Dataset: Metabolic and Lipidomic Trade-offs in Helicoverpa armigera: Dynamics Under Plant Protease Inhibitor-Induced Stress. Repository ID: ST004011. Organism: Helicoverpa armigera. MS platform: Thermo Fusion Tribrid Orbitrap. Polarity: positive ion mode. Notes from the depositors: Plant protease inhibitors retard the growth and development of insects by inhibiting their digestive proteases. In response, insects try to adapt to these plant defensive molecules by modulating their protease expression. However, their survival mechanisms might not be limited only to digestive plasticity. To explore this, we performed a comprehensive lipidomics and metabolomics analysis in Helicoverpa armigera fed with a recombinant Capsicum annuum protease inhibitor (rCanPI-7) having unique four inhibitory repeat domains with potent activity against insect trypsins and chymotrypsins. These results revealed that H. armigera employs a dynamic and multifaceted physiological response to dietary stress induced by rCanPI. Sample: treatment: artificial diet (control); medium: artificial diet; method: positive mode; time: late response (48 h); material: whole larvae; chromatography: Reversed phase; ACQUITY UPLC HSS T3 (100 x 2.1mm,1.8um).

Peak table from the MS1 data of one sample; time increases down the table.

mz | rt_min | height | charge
724.6458 | 13.74 | 1.7e5 | -
765.6192 | 13.74 | 1.6e5 | -
824.7351 | 13.74 | 1.6e5 | -
1026.8461 | 13.74 | 1.6e5 | 1
1052.8610 | 13.74 | 1.5e5 | -
438.3793 | 13.74 | 1.3e5 | -
698.6304 | 13.74 | 9.5e4 | 1
896.6820 | 13.74 | 6.4e4 | -
863.6763 | 13.74 | 5.4e4 | -
924.8210 | 13.74 | 4.6e4 | -
538.5393 | 13.74 | 4.6e4 | -
858.7197 | 13.77 | 6.7e5 | 1
935.7113 | 13.77 | 6.5e5 | 1
961.7093 | 13.77 | 1.7e5 | 1
222.1901 | 13.77 | 1.5e5 | -
890.8303 | 13.77 | 1.4e5 | -
987.7248 | 13.77 | 1.4e5 | -
956.8047 | 13.77 | 8.7e4 | -
750.6617 | 13.80 | 2.4e5 | 1
670.6355 | 13.80 | 1.7e5 | -
228.6938 | 13.80 | 1.4e5 | -
696.6876 | 13.80 | 1.1e5 | -
770.6674 | 13.80 | 1.0e5 | -
228.6971 | 13.80 | 6.8e4 | -
766.6710 | 13.83 | 5.4e5 | 1
197.0810 | 13.83 | 4.3e5 | -
696.6514 | 13.83 | 4.3e5 | -
833.5847 | 13.83 | 3.6e5 | 1
938.8344 | 13.83 | 3.4e5 | -
645.4888 | 13.83 | 2.5e5 | 1
535.3790 | 13.83 | 2.2e5 | -
1004.8863 | 13.83 | 2.1e5 | -
740.6556 | 13.83 | 2.1e5 | 1
868.6819 | 13.83 | 2.1e5 | -
467.3161 | 13.83 | 2.0e5 | -
482.4056 | 13.83 | 2.0e5 | -
603.4416 | 13.83 | 1.8e5 | -
940.7972 | 13.83 | 1.4e5 | -
509.3633 | 13.83 | 1.3e5 | -
826.6728 | 13.83 | 1.3e5 | -
730.6713 | 13.83 | 1.3e5 | -
803.6964 | 13.83 | 1.2e5 | -
577.4258 | 13.83 | 1.2e5 | -
809.6530 | 13.83 | 1.1e5 | -
860.7715 | 13.83 | 1.1e5 | 1
725.6490 | 13.83 | 1.1e5 | -
601.5204 | 13.83 | 1.1e5 | -
906.6188 | 13.83 | 1.1e5 | -
575.5043 | 13.83 | 9.9e4 | -
1053.8647 | 13.83 | 9.5e4 | -
948.8241 | 13.83 | 9.1e4 | -
1056.9176 | 13.83 | 9.1e4 | -
279.1592 | 13.83 | 8.8e4 | -
468.3898 | 13.83 | 8.5e4 | -
228.9446 | 13.83 | 8.0e4 | -
664.6614 | 13.83 | 7.1e4 | -
812.6117 | 13.86 | 5.8e5 | 1
874.7874 | 13.86 | 4.4e5 | -
876.8034 | 13.86 | 3.6e5 | -
812.6202 | 13.86 | 3.5e5 | -
840.6884 | 13.86 | 3.4e5 | -
713.5516 | 13.86 | 2.4e5 | 1
203.1626 | 13.86 | 2.0e5 | -
812.5985 | 13.86 | 1.7e5 | -
885.5991 | 13.86 | 1.4e5 | -
203.4133 | 13.86 | 1.3e5 | -
203.1656 | 13.86 | 1.1e5 | -
1030.9031 | 13.86 | 1.1e5 | -
638.6089 | 13.86 | 9.5e4 | -
1010.8415 | 13.86 | 6.7e4 | -
473.3994 | 13.86 | 6.3e4 | -
881.7224 | 13.89 | 5.9e5 | 1
855.7070 | 13.89 | 1.9e5 | -
856.7094 | 13.89 | 1.6e5 | -
912.8173 | 13.89 | 8.8e4 | -
671.5052 | 13.89 | 7.3e4 | 1
423.2752 | 13.89 | 6.9e4 | -
738.6619 | 13.92 | 9.5e5 | 1
802.6604 | 13.92 | 3.5e5 | -
843.7050 | 13.92 | 3.3e5 | 1
907.7369 | 13.92 | 3.3e5 | 1
722.6668 | 13.92 | 2.3e5 | -
840.7089 | 13.92 | 2.0e5 | 1
717.6017 | 13.92 | 1.6e5 | -
312.1654 | 13.92 | 1.2e5 | -
800.7145 | 13.92 | 1.2e5 | -
496.4214 | 13.92 | 9.9e4 | -
956.8301 | 13.92 | 7.5e4 | -
277.2162 | 13.92 | 6.3e4 | -
834.7199 | 13.95 | 7.1e5 | 1
896.8206 | 13.95 | 2.8e5 | -
769.6333 | 13.95 | 2.5e5 | 1
822.6352 | 13.95 | 1.4e5 | -
830.6868 | 13.95 | 1.3e5 | 1
967.7954 | 13.95 | 1.2e5 | -
789.6858 | 13.99 | 9.3e5 | -
821.6628 | 13.99 | 4.0e5 | 1
828.7085 | 13.99 | 2.8e5 | -
981.2816 | 13.99 | 2.4e5 | 1
795.6481 | 13.99 | 1.5e5 | -
467.3017 | 13.99 | 1.2e5 | -
578.5232 | 13.99 | 8.1e4 | -
729.6405 | 13.99 | 7.1e4 | -
890.7411 | 14.02 | 7.5e5 | -
962.8387 | 14.02 | 2.4e5 | 1
777.6050 | 14.02 | 2.3e5 | -
885.6964 | 14.02 | 2.2e5 | 1
980.2791 | 14.02 | 2.0e5 | -
990.7432 | 14.02 | 1.7e5 | -
953.6967 | 14.02 | 1.7e5 | 1
957.8260 | 14.02 | 1.4e5 | -
970.8442 | 14.02 | 1.4e5 | 1
882.9520 | 14.02 | 1.2e5 | -
855.7288 | 14.02 | 1.1e5 | -
584.4739 | 14.02 | 9.7e4 | -
980.7154 | 14.02 | 8.4e4 | -
1001.8507 | 14.02 | 8.2e4 | -
216.1904 | 14.02 | 6.8e4 | -
710.6674 | 14.02 | 6.6e4 | -
890.8341 | 14.05 | 7.7e5 | -
890.7159 | 14.05 | 4.3e5 | 1
222.6940 | 14.05 | 3.2e5 | -
1028.8626 | 14.05 | 2.8e5 | 1
222.9446 | 14.05 | 1.9e5 | -
890.8638 | 14.05 | 1.8e5 | -
819.7174 | 14.05 | 1.8e5 | -
847.7403 | 14.05 | 1.7e5 | -
591.4990 | 14.05 | 1.6e5 | -
222.9480 | 14.05 | 1.3e5 | -
577.3675 | 14.05 | 1.2e5 | -
229.2011 | 14.05 | 1.1e5 | -
866.6938 | 14.05 | 8.1e4 | -
937.7279 | 14.08 | 5.0e5 | 1
874.7551 | 14.08 | 4.4e5 | -
802.6918 | 14.08 | 2.1e5 | -
222.6975 | 14.08 | 1.9e5 | -
617.5150 | 14.08 | 1.7e5 | -
726.6615 | 14.08 | 1.7e5 | -
939.8424 | 14.08 | 1.7e5 | -
727.6657 | 14.08 | 1.4e5 | -
815.6969 | 14.08 | 1.4e5 | -
229.4484 | 14.08 | 1.1e5 | -
814.6897 | 14.08 | 1.1e5 | -
1005.8909 | 14.08 | 9.7e4 | -
752.6769 | 14.11 | 7.8e5 | 1
942.8143 | 14.11 | 7.2e5 | -
852.7677 | 14.11 | 7.1e5 | 1
963.7228 | 14.11 | 4.6e5 | 1
883.7378 | 14.11 | 4.3e5 | -
873.6943 | 14.11 | 3.9e5 | 1
1032.9183 | 14.11 | 3.0e5 | 1
900.7129 | 14.11 | 2.8e5 | -
854.7251 | 14.11 | 2.7e5 | -
848.7344 | 14.11 | 2.6e5 | -
890.8489 | 14.11 | 2.4e5 | -
989.7392 | 14.11 | 2.0e5 | -
229.1976 | 14.11 | 1.9e5 | -
1054.8772 | 14.11 | 1.6e5 | 1
603.5354 | 14.11 | 1.3e5 | -
229.4516 | 14.11 | 1.1e5 | -
512.4161 | 14.11 | 1.0e5 | -
452.3950 | 14.11 | 8.8e4 | -
899.7115 | 14.14 | 2.6e5 | -
847.6798 | 14.16 | 2.7e5 | -
655.5701 | 14.16 | 1.5e5 | -
677.5523 | 14.16 | 1.1e5 | -
884.7364 | 14.20 | 8.9e5 | 1
910.7510 | 14.20 | 5.5e5 | 1
909.7516 | 14.20 | 3.9e5 | -
835.6798 | 14.20 | 2.6e5 | 1
724.6828 | 14.20 | 2.0e5 | -
809.6655 | 14.20 | 1.6e5 | 1
913.7269 | 14.23 | 6.7e5 | 1
930.8137 | 14.23 | 6.7e5 | 1
887.7116 | 14.23 | 5.7e5 | 1
771.6482 | 14.23 | 5.3e5 | -
666.6401 | 14.23 | 3.8e5 | 1
958.8438 | 14.23 | 2.9e5 | 1
577.5198 | 14.23 | 2.6e5 | -
829.7082 | 14.23 | 2.6e5 | -
949.7863 | 14.23 | 2.2e5 | -
1056.8895 | 14.23 | 1.2e5 | -
229.7047 | 14.23 | 1.1e5 | -
861.6968 | 14.26 | 4.4e5 | 1
939.7432 | 14.26 | 3.1e5 | 1
965.7419 | 14.26 | 3.0e5 | -
223.1977 | 14.26 | 2.5e5 | -
1055.2997 | 14.26 | 2.2e5 | 1
1054.2977 | 14.26 | 1.8e5 | -
223.2010 | 14.26 | 1.6e5 | -
1030.8730 | 14.26 | 1.5e5 | -
223.4485 | 14.26 | 1.4e5 | -
1101.7142 | 14.26 | 1.0e5 | -
229.9553 | 14.26 | 7.6e4 | -
795.7179 | 14.29 | 8.7e5 | -
684.6511 | 14.29 | 4.3e5 | 1
830.6642 | 14.29 | 1.5e5 | -
950.7883 | 14.32 | 1.5e5 | -
229.9524 | 14.32 | 9.3e4 | -
896.8109 | 14.35 | 9.3e5 | 1
686.6129 | 14.35 | 6.0e5 | 1
901.7847 | 14.35 | 5.6e5 | -
870.8055 | 14.35 | 5.4e5 | -
918.8667 | 14.35 | 4.1e5 | 1
959.6854 | 14.35 | 2.3e5 | -
224.4452 | 14.35 | 2.2e5 | -
943.6984 | 14.35 | 1.7e5 | -
619.5303 | 14.35 | 1.5e5 | -
229.7015 | 14.35 | 1.4e5 | -
211.4345 | 14.35 | 1.1e5 | -
217.9383 | 14.35 | 9.8e4 | -
969.7142 | 14.37 | 8.1e5 | 1
224.1911 | 14.37 | 6.6e5 | 2
224.4416 | 14.37 | 3.9e5 | -
224.1947 | 14.37 | 3.8e5 | -
918.7578 | 14.37 | 3.5e5 | -
319.2843 | 14.37 | 2.9e5 | -
293.2113 | 14.37 | 2.2e5 | -
311.2584 | 14.37 | 2.2e5 | -
489.3147 | 14.37 | 1.9e5 | -
217.6875 | 14.37 | 1.8e5 | -
211.1837 | 14.37 | 1.6e5 | -
600.5077 | 14.37 | 1.6e5 | -
921.7763 | 14.37 | 1.3e5 | -
984.8597 | 14.37 | 1.3e5 | -
217.6903 | 14.37 | 1.2e5 | -
211.1865 | 14.37 | 1.1e5 | -
295.2268 | 14.37 | 1.0e5 | -
912.7663 | 14.40 | 9.2e5 | 1
754.6932 | 14.40 | 5.9e5 | 1
917.7025 | 14.40 | 4.6e5 | -
959.7909 | 14.40 | 2.5e5 | -
305.2688 | 14.40 | 1.8e5 | -
1035.8535 | 14.40 | 1.6e5 | -
877.8074 | 14.40 | 1.2e5 | -
934.8454 | 14.43 | 9.2e5 | 1
960.8607 | 14.43 | 7.4e5 | 1
811.6796 | 14.43 | 4.1e5 | 1
879.7474 | 14.43 | 1.6e5 | -
960.6896 | 14.43 | 1.4e5 | -
889.7282 | 14.46 | 6.7e5 | -
1128.3169 | 14.46 | 4.1e5 | -
973.8635 | 14.46 | 2.6e5 | -
951.7999 | 14.46 | 2.1e5 | 1
976.8851 | 14.46 | 1.6e5 | -
927.7896 | 14.46 | 1.5e5 | -
837.6958 | 14.49 | 7.1e5 | -
911.7900 | 14.49 | 2.7e5 | -
922.7870 | 14.52 | 5.8e5 | -
694.6721 | 14.55 | 1.0e6 | 1
211.6876 | 14.55 | 4.4e5 | -
950.8675 | 14.55 | 3.3e5 | -
880.4687 | 14.58 | 6.8e5 | -
865.1750 | 14.58 | 6.6e5 | -
855.7460 | 14.58 | 5.6e5 | -
934.7862 | 14.58 | 4.5e5 | -
881.4856 | 14.58 | 4.2e5 | -
211.6903 | 14.58 | 3.2e5 | -
218.1947 | 14.61 | 9.2e5 | -
218.4418 | 14.61 | 9.0e5 | -
224.9456 | 14.61 | 7.4e5 | -
224.6985 | 14.61 | 7.1e5 | -
218.4452 | 14.61 | 4.7e5 | -
960.8025 | 14.64 | 7.5e5 | 1
927.8029 | 14.64 | 6.1e5 | -
224.9491 | 14.64 | 5.0e5 | -
547.4729 | 14.64 | 2.9e5 | -
935.7910 | 14.66 | 3.8e5 | -
988.8916 | 14.69 | 5.0e5 | -
945.7131 | 14.69 | 4.5e5 | -
1010.8515 | 14.69 | 3.2e5 | -
972.8605 | 14.72 | 5.9e5 | -
890.8471 | 14.72 | 5.7e5 | -
962.8752 | 14.72 | 5.3e5 | -
784.5863 | 14.72 | 3.3e5 | -
935.8452 | 14.72 | 3.0e5 | -
549.4885 | 14.81 | 4.4e5 | -
723.7072 | 14.86 | 1.0e6 | -
225.1989 | 14.89 | 9.5e5 | -
882.5059 | 14.89 | 7.1e5 | -
212.1914 | 14.89 | 5.3e5 | -
212.1943 | 14.89 | 4.7e5 | -
225.4497 | 14.92 | 5.9e5 | -
867.1700 | 14.95 | 6.6e5 | -
868.1583 | 14.95 | 6.3e5 | -
225.2023 | 14.95 | 5.0e5 | -
203.0857 | 14.95 | 5.0e5 | -
974.8781 | 14.98 | 9.0e5 | -
876.7085 | 15.06 | 9.2e5 | -
551.5038 | 15.09 | 8.5e5 | -
212.6953 | 15.09 | 4.9e5 | -
212.9463 | 15.09 | 2.9e5 | -
885.5659 | 15.12 | 5.6e5 | -
225.7028 | 15.12 | 5.1e5 | -
212.9488 | 15.12 | 3.1e5 | -
881.8159 | 15.15 | 9.1e5 | -
219.4529 | 15.15 | 7.2e5 | -
225.9565 | 15.15 | 3.5e5 | -
884.5514 | 15.23 | 1.0e6 | -
869.1552 | 15.23 | 9.9e5 | -
202.0777 | 15.23 | 8.8e5 | -
870.1447 | 15.23 | 7.0e5 | -
203.0856 | 15.23 | 5.6e5 | -
1014.8840 | 15.23 | 4.6e5 | -
913.8052 | 15.23 | 4.4e5 | -
225.9538 | 15.23 | 4.2e5 | -
225.7060 | 15.23 | 3.8e5 | -
384.3475 | 15.23 | 2.6e5 | -
942.8479 | 15.29 | 3.9e5 | -
877.7407 | 15.37 | 5.0e5 | -
219.9534 | 15.40 | 4.4e5 | -
940.8321 | 15.40 | 4.1e5 | -
909.8480 | 15.40 | 3.8e5 | -
226.2065 | 15.40 | 3.4e5 | -
226.2099 | 15.40 | 3.2e5 | -
219.7025 | 15.43 | 7.8e5 | 2
219.7059 | 15.43 | 5.3e5 | 2
886.7839 | 15.43 | 3.7e5 | -
219.9567 | 15.43 | 3.1e5 | -
226.4574 | 15.43 | 2.8e5 | -
226.4605 | 15.43 | 2.3e5 | -
950.7482 | 15.52 | 1.9e5 | -
870.7609 | 15.52 | 1.4e5 | -
279.1590 | 15.52 | 1.1e5 | -
870.6958 | 15.54 | 6.8e5 | 1
338.3418 | 15.54 | 6.7e5 | 1
886.8234 | 15.54 | 5.7e5 | 1
935.8039 | 15.54 | 4.8e5 | 1
876.7386 | 15.54 | 4.6e5 | -
952.7634 | 15.54 | 4.5e5 | -
1087.0007 | 15.54 | 3.9e5 | 1
1060.9858 | 15.54 | 3.8e5 | 1
977.7767 | 15.54 | 3.6e5 | -
857.7568 | 15.54 | 3.0e5 | -
1017.9006 | 15.54 | 2.7e5 | -
871.1437 | 15.54 | 2.3e5 | -
868.8251 | 15.54 | 2.3e5 | -
1004.9206 | 15.54 | 2.0e5 | 1
884.5498 | 15.54 | 1.6e5 | -
1042.9142 | 15.54 | 1.5e5 | -
429.0884 | 15.54 | 1.4e5 | -
904.7796 | 15.57 | 7.7e5 | -
951.7594 | 15.57 | 4.3e5 | -
897.7878 | 15.57 | 3.7e5 | -
1016.8958 | 15.57 | 2.0e5 | -
1014.8814 | 15.57 | 1.8e5 | -
860.8071 | 15.57 | 1.8e5 | -
996.8445 | 15.57 | 1.7e5 | -
896.7751 | 15.57 | 1.7e5 | -
1075.0014 | 15.57 | 1.6e5 | -
869.7570 | 15.57 | 1.3e5 | -
887.6088 | 15.57 | 1.0e5 | -
888.8388 | 15.60 | 7.8e5 | 1
971.8830 | 15.60 | 7.0e5 | -
970.8807 | 15.60 | 7.0e5 | -
923.8055 | 15.60 | 3.7e5 | 1
570.4581 | 15.60 | 1.2e5 | -
906.7944 | 15.63 | 3.5e5 | -
906.7813 | 15.63 | 2.2e5 | -
895.7731 | 15.63 | 1.4e5 | -
897.7313 | 15.63 | 9.4e4 | -
1129.0107 | 15.66 | 1.5e5 | -
226.7101 | 15.66 | 1.3e5 | -
978.9076 | 15.66 | 1.2e5 | -
700.6280 | 15.66 | 1.0e5 | -
226.7138 | 15.66 | 9.5e4 | -
836.8079 | 15.66 | 7.7e4 | -
429.3729 | 15.66 | 5.8e4 | -
1010.9125 | 15.69 | 6.4e5 | 1
873.7755 | 15.69 | 5.8e5 | -
899.7916 | 15.69 | 4.6e5 | -
846.7564 | 15.69 | 2.5e5 | 1
1155.0265 | 15.69 | 2.4e5 | 1
979.7893 | 15.69 | 2.0e5 | 1
914.8173 | 15.69 | 1.9e5 | -
962.8918 | 15.69 | 1.4e5 | -
823.7596 | 15.69 | 1.4e5 | -
1005.8078 | 15.69 | 1.4e5 | 1
969.8678 | 15.69 | 1.1e5 | -
1044.9281 | 15.69 | 1.1e5 | -
1181.0425 | 15.69 | 1.1e5 | 1
452.3948 | 15.69 | 9.4e4 | -
916.7966 | 15.69 | 9.2e4 | -
887.7918 | 15.69 | 8.9e4 | -
861.7743 | 15.69 | 7.9e4 | -
701.6320 | 15.69 | 7.7e4 | -
512.4161 | 15.69 | 6.5e4 | -
1094.9749 | 15.69 | 6.5e4 | -
233.2179 | 15.69 | 6.4e4 | -
817.6522 | 15.69 | 5.4e4 | -
1089.0161 | 15.72 | 4.6e5 | 1
932.8085 | 15.72 | 2.0e5 | 1
906.9157 | 15.72 | 1.3e5 | -
1115.0310 | 15.72 | 1.2e5 | 1
233.2144 | 15.72 | 7.3e4 | -
394.3528 | 15.72 | 6.1e4 | -
633.5820 | 15.72 | 6.1e4 | -
1048.7823 | 15.72 | 5.4e4 | -
844.6804 | 15.75 | 2.4e5 | 1
883.8412 | 15.75 | 1.5e5 | -
